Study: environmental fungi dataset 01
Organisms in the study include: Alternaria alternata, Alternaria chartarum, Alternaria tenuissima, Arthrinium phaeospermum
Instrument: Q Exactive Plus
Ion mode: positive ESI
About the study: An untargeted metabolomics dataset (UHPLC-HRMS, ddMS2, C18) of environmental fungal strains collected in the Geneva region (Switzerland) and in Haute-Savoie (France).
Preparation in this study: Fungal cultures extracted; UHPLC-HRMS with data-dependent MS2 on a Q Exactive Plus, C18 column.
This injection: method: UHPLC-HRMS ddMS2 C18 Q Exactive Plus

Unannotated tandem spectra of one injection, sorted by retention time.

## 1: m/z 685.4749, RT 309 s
strong (>30%): 86.097 196.133 214.144 685.475
medium (5-30%): 100.113 186.149 210.149 314.197 527.331
weak (<5%): 55.055 84.081 228.160 427.281 640.418

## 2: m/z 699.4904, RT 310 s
strong (>30%): 86.097 100.113 196.133 699.491
medium (5-30%): 186.149 210.149 214.144 228.160 328.213
weak (<5%): 200.165 314.196 441.295 541.349 654.433

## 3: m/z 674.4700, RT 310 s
strong (>30%): 86.097 100.113 657.442 674.462
medium (5-30%): 87.100 101.116 196.133 197.137 198.139 210.149 211.153 214.144 215.147 216.149

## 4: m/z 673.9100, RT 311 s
strong (>30%): 86.097 100.113 656.439
medium (5-30%): 87.100 101.116 186.149 196.133 197.137 210.149 211.152 214.144 215.148 228.160 673.908

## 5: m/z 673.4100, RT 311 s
strong (>30%): 86.097 100.113 196.133 656.439
medium (5-30%): 87.100 101.116 186.149 197.137 210.149 211.153 214.144 215.147 228.160 229.163

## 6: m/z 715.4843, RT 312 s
strong (>30%): 86.097 100.113 196.134 210.149 214.144 654.434
medium (5-30%): 186.149 200.165 228.160 314.195 672.443
weak (<5%): 166.087 541.349 715.484

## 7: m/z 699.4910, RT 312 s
strong (>30%): 86.097 100.113 196.133 210.149 214.144 699.491
medium (5-30%): 186.149 200.165 228.159 314.196
weak (<5%): 166.086 328.213 441.296 541.350

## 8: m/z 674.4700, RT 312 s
strong (>30%): 86.097 100.113 196.134 657.442 674.468
medium (5-30%): 87.100 101.116 197.137 198.140 210.149 211.152 214.144 215.147 216.149

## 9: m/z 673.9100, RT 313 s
strong (>30%): 86.097 100.113 196.134 656.440
medium (5-30%): 87.100 101.116 186.149 197.137 210.149 211.152 214.144 215.147 228.160 673.909

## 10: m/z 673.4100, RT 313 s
strong (>30%): 86.097 100.113 196.134 656.439
medium (5-30%): 87.100 101.116 186.149 197.137 210.149 211.152 214.144 215.148 228.160 229.163

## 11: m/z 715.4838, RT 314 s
strong (>30%): 86.097 100.113 196.133 210.149 214.144 654.433
medium (5-30%): 186.149 200.165 228.159 314.196 328.213 672.445
weak (<5%): 441.295 541.346

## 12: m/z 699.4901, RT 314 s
strong (>30%): 86.097 100.113 196.133 210.149 214.144 699.491
medium (5-30%): 186.149 200.165 228.160 314.197 328.212
weak (<5%): 414.248 441.295 541.351

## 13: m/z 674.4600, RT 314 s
strong (>30%): 86.097 100.113 196.134 657.442
medium (5-30%): 87.100 101.116 197.137 198.139 210.149 211.153 212.155 214.144 215.148 674.465

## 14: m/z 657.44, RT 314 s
strong (>30%): 86.097 100.113 196.134 657.442
medium (5-30%): 87.100 101.116 186.149 197.137 210.149 211.152 214.144 215.148 314.198 640.417

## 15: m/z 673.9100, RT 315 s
strong (>30%): 86.097 100.113 196.134 656.439
medium (5-30%): 87.100 101.116 186.149 197.137 198.140 210.149 211.152 214.144 215.147 673.907

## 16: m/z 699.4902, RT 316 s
strong (>30%): 86.097 100.113 196.133 210.149 214.144 699.490
medium (5-30%): 186.149 228.160 314.197
weak (<5%): 200.165 328.212 441.297 541.348 654.435

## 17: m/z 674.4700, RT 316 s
strong (>30%): 86.097 87.100 100.113 657.441
medium (5-30%): 101.116 186.149 196.134 197.137 210.149 211.152 214.144 215.148 216.150 229.162

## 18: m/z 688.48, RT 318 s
strong (>30%): 86.097 100.113 101.116 210.149 211.153 671.458 688.482
medium (5-30%): 87.100 196.133 197.137 212.155 214.144 228.160 229.163

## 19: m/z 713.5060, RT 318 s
strong (>30%): 86.097 100.113 196.133 210.149 713.507
medium (5-30%): 186.149 200.164 214.144 228.160 328.212 441.295
weak (<5%): 126.055 541.347 668.447

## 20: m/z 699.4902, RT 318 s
strong (>30%): 86.097 100.113 196.133 210.149 699.491
medium (5-30%): 186.149 200.165 214.144 228.160 314.196
weak (<5%): 65.913 328.214 541.350 654.433

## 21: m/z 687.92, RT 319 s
strong (>30%): 86.097 100.113 210.149 670.454
medium (5-30%): 87.100 101.116 196.133 197.137 200.164 211.152 214.144 228.160 229.163 687.924

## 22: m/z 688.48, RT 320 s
strong (>30%): 86.097 100.113 101.116 210.149 671.458
medium (5-30%): 87.100 196.134 197.137 211.153 212.155 214.145 228.160 229.163 688.482

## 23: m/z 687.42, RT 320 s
strong (>30%): 86.097 100.113 210.149 670.455
medium (5-30%): 87.100 101.116 196.133 197.137 200.165 211.152 212.155 214.144 228.160 229.163

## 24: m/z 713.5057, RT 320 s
strong (>30%): 100.113 210.149 713.507
medium (5-30%): 86.097 196.134 200.165 214.144 228.160 328.213
weak (<5%): 186.149 314.197 441.298 541.350 668.450

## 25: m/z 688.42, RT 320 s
strong (>30%): 86.097 100.113 101.116 210.149 211.153 671.458
medium (5-30%): 87.100 182.154 196.134 197.137 212.156 228.160 229.163 688.417

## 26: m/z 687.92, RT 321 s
strong (>30%): 86.097 100.113 210.149 670.455
medium (5-30%): 87.100 101.116 196.134 197.137 200.165 211.153 212.155 228.160 229.163 687.924

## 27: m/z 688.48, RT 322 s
strong (>30%): 86.097 100.113 101.116 210.149 671.458 688.481
medium (5-30%): 65.884 87.100 196.134 197.137 211.152 212.155 228.160 229.163

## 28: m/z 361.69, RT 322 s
strong (>30%): 100.113 361.688
medium (5-30%): 83.050 86.097 210.149
weak (<5%): 55.055 69.071 72.938 128.107 154.032 168.138 182.154 190.052 359.128

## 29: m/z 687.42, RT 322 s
strong (>30%): 86.097 100.113 210.149 670.455
medium (5-30%): 87.100 101.116 196.134 197.137 200.165 211.153 212.155 214.144 228.160 229.163

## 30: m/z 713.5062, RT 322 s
strong (>30%): 86.097 100.113 210.149 713.507
medium (5-30%): 166.087 186.149 196.134 200.165 214.144 228.160 314.196 328.213
weak (<5%): 69.071 441.297

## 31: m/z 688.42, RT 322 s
strong (>30%): 86.097 100.113 101.116 210.149 211.153 671.458
medium (5-30%): 87.100 196.134 197.137 212.155 228.160 229.163 230.165 688.418

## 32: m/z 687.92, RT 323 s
strong (>30%): 86.097 100.113 210.149 211.153 670.455
medium (5-30%): 87.100 101.116 196.134 197.137 212.155 214.144 228.159 229.163 687.925

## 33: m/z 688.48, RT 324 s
strong (>30%): 86.097 100.113 101.116 210.149 211.153 671.458 688.479
medium (5-30%): 87.100 196.133 197.137 212.155 215.147 228.160 229.163

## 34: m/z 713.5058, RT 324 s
strong (>30%): 86.097 100.113 210.149 228.160 713.506
medium (5-30%): 186.149 196.133 200.165 214.144 328.212 441.295 541.348
weak (<5%): 65.914 314.196

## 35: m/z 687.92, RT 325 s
strong (>30%): 86.097 100.113 101.116 210.149 211.153 670.455
medium (5-30%): 87.100 196.133 197.137 200.165 214.144 228.160 229.163 687.923

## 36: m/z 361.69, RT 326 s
strong (>30%): 100.113 361.687
medium (5-30%): 83.050 86.097 182.154 210.148
weak (<5%): 58.066 69.070 101.116 128.107 168.138 211.150 341.116 359.125

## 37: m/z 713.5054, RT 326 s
strong (>30%): 86.097 100.113 210.149 713.506
medium (5-30%): 186.149 196.133 200.165 214.144 228.160 328.212
weak (<5%): 166.087 314.196 441.294 668.449

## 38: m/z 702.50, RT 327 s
strong (>30%): 100.113 101.116 210.149 685.498
medium (5-30%): 200.165 211.152 212.155 228.160 229.163
weak (<5%): 83.050 201.168 230.165 330.218 685.368

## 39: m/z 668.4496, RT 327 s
strong (>30%): 86.097 100.113 210.149 668.449
medium (5-30%): 166.087 186.149 196.134 200.165 214.144 228.160 314.198 328.213
weak (<5%): 69.071

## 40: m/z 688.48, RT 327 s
strong (>30%): 86.097 100.113 210.149 671.458 688.482
medium (5-30%): 65.887 87.100 101.116 196.134 197.136 211.153 212.155 228.160 229.163

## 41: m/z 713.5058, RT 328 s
strong (>30%): 86.097 100.113 210.149 713.507
medium (5-30%): 196.133 200.165 214.144 228.160 328.212
weak (<5%): 69.071 98.097 166.086 186.149

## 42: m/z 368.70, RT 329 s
strong (>30%): 100.113 368.695
medium (5-30%): 69.071 83.050 182.154 210.149
weak (<5%): 55.055 98.097 101.116 128.107 172.042

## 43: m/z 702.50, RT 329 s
strong (>30%): 100.113 101.116 210.149 685.472
medium (5-30%): 211.152 212.155 228.160 229.163 230.165 702.498
weak (<5%): 69.071 102.119 200.165 201.168

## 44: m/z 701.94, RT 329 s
strong (>30%): 100.113 210.149 684.469
medium (5-30%): 101.116 200.165 201.168 211.152 212.155 228.160 229.163 701.938
weak (<5%): 230.165 328.211 329.216

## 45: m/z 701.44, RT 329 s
strong (>30%): 100.113 210.149 211.152 684.470
medium (5-30%): 101.116 200.164 201.168 212.155 228.160 229.163 230.166 328.212 329.215
weak (<5%): 69.071

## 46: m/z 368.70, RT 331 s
strong (>30%): 100.113 368.696
medium (5-30%): 83.050 182.154 210.149
weak (<5%): 55.055 69.071 98.097 154.032 172.042

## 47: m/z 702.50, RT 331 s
strong (>30%): 100.113 101.116 210.149 211.153 685.473
medium (5-30%): 200.166 201.169 212.155 228.160 229.163 230.166 702.497
weak (<5%): 69.071 182.155

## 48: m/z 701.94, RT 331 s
strong (>30%): 100.113 210.149 211.153 684.471
medium (5-30%): 101.116 200.165 201.168 212.155 228.160 229.163 230.165 328.212 329.216 701.939

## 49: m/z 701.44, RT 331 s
strong (>30%): 100.113 210.149 211.153 684.471
medium (5-30%): 101.116 200.165 212.155 228.160 229.163 230.166 329.215
weak (<5%): 69.071 201.168 328.211

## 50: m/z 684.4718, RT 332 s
strong (>30%): 100.113 101.116 210.149 684.470
medium (5-30%): 200.165 201.168 211.153 212.155 228.160 229.163 328.213 329.216
weak (<5%): 230.165 330.218

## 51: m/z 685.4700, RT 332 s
strong (>30%): 100.113 210.149 668.449 685.474
medium (5-30%): 86.097 101.116 196.134 200.165 211.153 212.155 214.144 228.160 229.163 328.212

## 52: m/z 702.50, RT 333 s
strong (>30%): 100.113 101.116 210.149 211.152 685.472
medium (5-30%): 69.071 200.165 201.168 212.155 228.160 229.163 230.166 702.495
weak (<5%): 329.215

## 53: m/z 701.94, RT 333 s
strong (>30%): 100.113 210.149 684.470
medium (5-30%): 101.116 200.165 211.152 212.155 228.160 229.163 329.215 701.937
weak (<5%): 69.071 201.168 230.165

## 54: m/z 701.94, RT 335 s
strong (>30%): 100.113 101.116 210.149 211.153 684.470
medium (5-30%): 69.071 200.165 212.155 228.160 229.163 230.165 329.215 701.940
weak (<5%): 201.168

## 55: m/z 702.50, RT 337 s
strong (>30%): 100.113 101.116 210.149 211.152 685.473 702.506
medium (5-30%): 200.165 201.168 212.155 228.160 229.163 230.165
weak (<5%): 102.119 329.215

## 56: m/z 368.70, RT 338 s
strong (>30%): 100.113 368.696
medium (5-30%): 83.050 182.154 210.149
weak (<5%): 69.071 128.107 172.042

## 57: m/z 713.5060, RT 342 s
strong (>30%): 100.113 210.149 713.506
medium (5-30%): 86.097 196.133 200.165 214.144 224.165 228.160 328.213 696.480
weak (<5%): 69.071 166.087 242.176

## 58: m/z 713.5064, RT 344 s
strong (>30%): 100.113 210.149 713.506
medium (5-30%): 86.097 166.086 196.134 200.165 224.165 228.160 242.175 328.212 696.479
weak (<5%): 214.144 342.227

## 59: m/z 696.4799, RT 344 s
strong (>30%): 100.113 210.149 696.480
medium (5-30%): 166.086 200.165 224.165 228.160 242.175 342.228
weak (<5%): 69.071 328.213

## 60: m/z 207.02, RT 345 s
strong (>30%): 115.964 133.975
medium (5-30%): 55.019 116.972 143.016 156.991 165.991 184.002
weak (<5%): 102.957 115.022
